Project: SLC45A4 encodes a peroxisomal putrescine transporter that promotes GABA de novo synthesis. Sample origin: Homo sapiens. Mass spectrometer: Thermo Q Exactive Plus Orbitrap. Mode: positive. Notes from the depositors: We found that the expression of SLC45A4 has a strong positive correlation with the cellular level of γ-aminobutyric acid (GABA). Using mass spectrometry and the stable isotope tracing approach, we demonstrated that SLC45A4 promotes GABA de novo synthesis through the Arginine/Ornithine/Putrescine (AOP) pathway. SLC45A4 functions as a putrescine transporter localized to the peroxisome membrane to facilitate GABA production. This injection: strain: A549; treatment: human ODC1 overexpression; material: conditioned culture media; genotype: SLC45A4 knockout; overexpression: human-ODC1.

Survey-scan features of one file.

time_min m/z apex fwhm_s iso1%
3.85 157.974 1.0e5 35 -
3.86 202.994 1.3e5 36 -
3.86 182.139 3.7e4 25 -
3.87 184.057 3.9e4 21 -
3.88 183.062 4.5e4 32 -
3.88 239.978 4.0e4 25 -
3.88 218.034 3.9e4 26 -
3.89 222.005 1.6e5 25 -
3.89 200.034 1.0e5 26 -
3.89 180.978 6.1e4 22 -
3.90 139.988 1.3e5 38 -
3.91 366.139 4.4e4 30 -
3.92 204.994 5.3e4 32 -
3.93 141.983 5.6e4 37 -
3.93 140.068 4.4e4 27 -
3.95 202.001 5.7e4 38 -
3.95 200.005 1.6e5 32 -
3.95 175.001 1.5e5 37 -
3.95 612.941 1.4e5 5 38
3.95 550.915 1.3e5 9 -
3.95 567.942 1.0e5 6 -
3.95 478.860 9.5e4 12 -
3.95 593.938 9.3e4 4 -
3.95 595.914 9.0e4 6 59
3.95 256.014 9.0e4 5 -
3.95 495.868 8.8e4 4 -
3.95 573.912 8.5e4 4 60
3.95 512.895 8.4e4 5 -
3.95 577.872 8.2e4 4 -
3.95 586.964 6.9e4 6 -
3.95 657.944 6.4e4 4 -
3.95 617.887 5.9e4 5 -
3.95 668.823 5.8e4 6 -
3.95 556.886 5.5e4 4 -
3.95 159.970 5.0e4 30 -
3.95 488.395 4.5e4 118 -
3.95 533.888 4.4e4 7 -
3.95 240.181 3.9e4 30 -
3.95 256.155 3.8e4 3 -
3.97 302.196 5.1e4 37 -
3.97 258.030 4.7e4 30 -
3.97 163.100 3.9e4 15 -
3.97 284.185 3.8e4 43 -
3.97 184.003 4.6e4 6 -
3.98 166.055 3.8e4 18 -
3.98 394.353 5.0e4 196 -
3.99 115.062 1.6e5 8 -
3.99 87.100 1.5e5 14 -
4.00 358.162 5.0e4 13 -
4.01 401.207 1.4e5 9 -
4.01 282.118 3.7e4 83 -
4.02 335.181 6.4e4 10 -
4.02 378.129 4.8e4 15 -
4.02 94.066 4.6e4 10 -
4.05 363.118 5.5e4 15 -
4.06 132.054 5.0e4 10 -
4.06 89.048 8.8e4 9 -
4.07 133.099 6.0e4 14 -
4.07 448.265 4.4e4 6 -
4.07 120.104 3.8e4 3 -
4.08 205.033 4.2e4 16 -
4.11 121.125 5.5e4 6 -
4.11 145.134 4.3e4 13 -
4.13 322.186 4.0e4 20 -
4.13 589.961 3.7e4 3 -
4.14 304.285 3.9e4 16 -
4.14 354.264 3.8e4 9 -
4.14 406.280 1.4e5 38 -
4.14 581.918 6.4e4 21 -
4.14 521.867 4.6e4 14 -
4.15 601.925 8.8e4 20 -
4.15 562.895 5.6e4 20 -
4.15 420.270 5.5e4 5 -
4.15 559.920 3.8e4 6 -
4.15 250.165 8.2e4 8 -
4.15 298.186 7.7e4 11 -
4.15 584.896 6.7e4 15 -
4.15 415.278 4.5e4 12 -
4.15 210.185 3.8e4 3 -
4.20 172.097 3.9e4 15 -
4.21 99.056 6.6e4 246 -
4.21 282.119 4.8e4 7 -
4.21 437.291 3.8e4 3 -
4.21 278.211 4.5e4 16 -
4.22 584.859 3.9e4 10 -
4.22 120.056 4.9e4 224 -
4.23 581.897 5.9e4 21 -
4.23 268.175 4.1e4 13 -
4.23 163.100 4.0e4 11 -
4.23 167.107 3.9e4 19 -
4.23 558.919 1.5e5 19 -
4.23 230.989 1.0e5 120 -
4.23 119.086 4.8e4 173 -
4.23 446.260 4.2e4 21 -
4.23 323.197 4.1e4 12 -
4.23 388.212 3.8e4 9 -
4.23 301.056 3.7e4 12 -
4.24 141.102 5.3e4 74 -
4.25 650.396 5.6e4 49 -
4.25 393.266 5.5e4 29 -
4.25 300.114 5.2e4 23 -
4.25 182.139 5.1e4 111 -
4.26 569.880 1.4e5 22 -
4.26 538.896 1.4e5 27 -
4.26 338.108 1.0e5 23 -
4.26 643.928 7.4e4 19 -
4.26 117.066 3.9e4 36 -
4.26 148.114 1.3e5 6 -
4.26 267.195 5.7e4 57 -
4.26 163.983 4.7e4 116 -
4.26 214.253 4.4e4 10 -
4.26 437.291 4.2e4 3 -
4.26 195.149 3.8e4 3 -
4.27 213.160 4.1e4 72 -
4.27 353.117 1.5e5 18 -
4.27 385.210 1.1e5 29 -
4.27 242.100 6.3e4 61 -
4.27 100.051 5.7e4 16 -
4.27 209.129 5.0e4 34 -
4.27 345.231 4.0e4 31 -
4.27 183.113 4.0e4 13 -
4.28 366.139 1.3e5 23 -
4.28 474.291 6.2e4 21 -
4.28 322.213 4.4e4 86 -
4.28 482.405 3.9e4 23 -
4.28 93.022 4.5e4 52 -
4.29 183.077 4.8e4 35 -
4.29 200.237 4.3e4 82 -
4.30 402.234 7.2e4 27 -
4.30 169.126 5.9e4 244 -
4.30 629.912 4.7e4 16 -
4.30 548.364 3.9e4 2 -
4.31 192.123 1.0e5 10 -
4.31 289.293 4.3e4 115 -
4.31 317.209 5.2e4 22 -
4.31 271.115 4.5e4 15 -
4.32 116.082 3.8e4 5 -
4.32 143.082 3.7e4 9 -
4.32 239.089 1.0e5 27 -
4.32 207.124 4.3e4 71 -
4.32 229.068 3.7e4 7 -
4.33 131.057 4.1e4 36 -
4.33 185.129 4.7e4 63 -
4.34 264.144 4.6e4 167 -
4.35 128.071 3.9e4 5 -
4.36 197.968 5.7e4 108 -
4.36 323.197 3.8e4 7 -
4.37 101.071 1.9e5 19 -
4.37 172.058 9.6e4 26 -
4.37 115.095 4.1e4 12 -
4.37 284.295 3.8e4 3 -
4.38 90.092 1.3e5 24 -
4.38 399.178 1.1e5 35 -
4.38 178.107 5.1e4 243 -
4.38 191.128 4.4e4 17 -
4.38 265.177 7.5e4 154 -
4.39 393.298 1.3e5 36 -
4.39 145.097 4.3e4 21 -
4.39 123.117 3.9e4 17 -
4.39 437.291 4.0e4 7 -
4.40 103.087 9.8e4 40 -
4.40 100.087 6.2e4 48 -
4.40 598.927 3.8e4 10 -
4.40 106.087 1.6e5 40 -
4.40 256.154 4.1e4 6 -
4.40 415.278 3.9e4 5 -
4.41 128.954 8.0e4 29 -
4.42 672.409 3.9e4 3 -
4.42 332.183 3.9e4 19 -
4.42 358.207 1.2e5 27 -
4.42 224.186 6.4e4 111 -
4.42 176.066 4.8e4 9 -
4.42 252.181 4.4e4 23 -
4.42 146.165 4.2e4 10 -
4.43 130.061 5.4e4 48 -
4.43 363.118 4.5e4 15 -
4.43 529.885 4.1e4 8 -
4.43 219.110 9.8e4 36 -
4.43 221.139 8.6e4 32 -
4.43 493.320 7.5e4 12 -
4.43 192.138 5.4e4 30 -
4.43 89.116 5.2e4 193 -
4.43 264.253 4.7e4 38 -
4.43 198.149 4.5e4 22 -
4.43 256.263 4.3e4 30 -
4.44 586.907 1.5e5 24 -
4.44 474.249 5.5e4 14 -
4.44 512.859 5.2e4 19 -
4.44 157.170 5.0e4 75 -
4.44 555.865 4.6e4 14 -
4.44 509.846 4.6e4 15 -
4.44 158.190 4.5e4 23 -
4.45 550.874 8.0e4 21 -
4.45 572.892 6.9e4 17 -
4.45 120.102 5.8e4 12 -
4.45 153.103 5.2e4 97 -
4.45 524.881 4.8e4 15 -
4.45 204.102 4.4e4 34 -
4.45 230.175 4.0e4 24 -
4.45 114.067 4.0e4 25 -
